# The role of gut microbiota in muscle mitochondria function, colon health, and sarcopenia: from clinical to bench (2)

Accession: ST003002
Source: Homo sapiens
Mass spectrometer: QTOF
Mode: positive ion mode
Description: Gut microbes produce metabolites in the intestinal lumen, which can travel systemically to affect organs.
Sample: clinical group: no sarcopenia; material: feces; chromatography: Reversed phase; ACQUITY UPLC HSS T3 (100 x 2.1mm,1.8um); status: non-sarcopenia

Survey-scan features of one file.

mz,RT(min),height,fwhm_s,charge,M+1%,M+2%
342.155,1.93,2.9e2,3,-,-,-
236.128,1.93,2.8e2,4,-,-,-
331.196,1.93,2.8e2,2,-,-,-
306.133,1.93,2.7e2,4,-,-,-
229.155,1.94,1.6e3,5,-,-,-
318.165,1.94,5.1e2,2,-,-,-
308.171,1.94,4.5e2,3,-,-,-
255.144,1.95,1.0e3,3,-,-,-
277.126,1.95,8.7e2,3,-,-,-
290.171,1.95,5.8e2,3,-,-,-
220.097,1.95,4.9e2,9,-,-,-
237.123,1.96,7.7e2,5,-,-,-
205.133,1.96,5.6e2,4,-,-,-
136.112,1.96,4.1e2,8,-,-,-
335.110,1.96,3.9e2,5,-,-,-
188.139,1.96,3.2e2,3,-,-,-
127.076,1.96,3.0e2,7,-,-,-
178.086,1.96,9.9e2,5,-,-,-
219.113,1.96,8.5e2,10,-,-,-
357.202,1.96,6.3e2,3,-,-,-
195.113,1.96,5.8e2,6,-,-,-
180.101,1.96,4.4e2,3,-,-,-
264.130,1.96,3.7e2,3,-,-,-
130.085,1.96,2.9e2,4,-,-,-
74.932,1.96,2.6e2,5,-,-,-
68.995,1.97,6.2e2,57,-,-,-
310.128,1.97,4.4e2,5,-,-,-
258.127,1.97,4.2e2,2,-,-,-
262.982,1.97,2.9e2,4,-,-,-
112.991,1.98,5.9e2,4,-,-,-
201.102,1.98,5.6e2,6,-,-,-
332.149,1.98,4.9e2,5,-,-,-
390.652,1.98,4.8e2,7,-,-,-
252.121,1.98,4.4e2,9,-,-,-
174.092,1.98,4.2e2,4,-,-,-
237.099,1.98,3.7e2,2,-,-,-
187.977,1.98,3.7e2,3,-,-,-
282.168,1.99,7.7e2,4,-,-,-
94.041,1.99,4.2e2,28,-,-,-
78.023,1.99,3.5e2,11,-,-,-
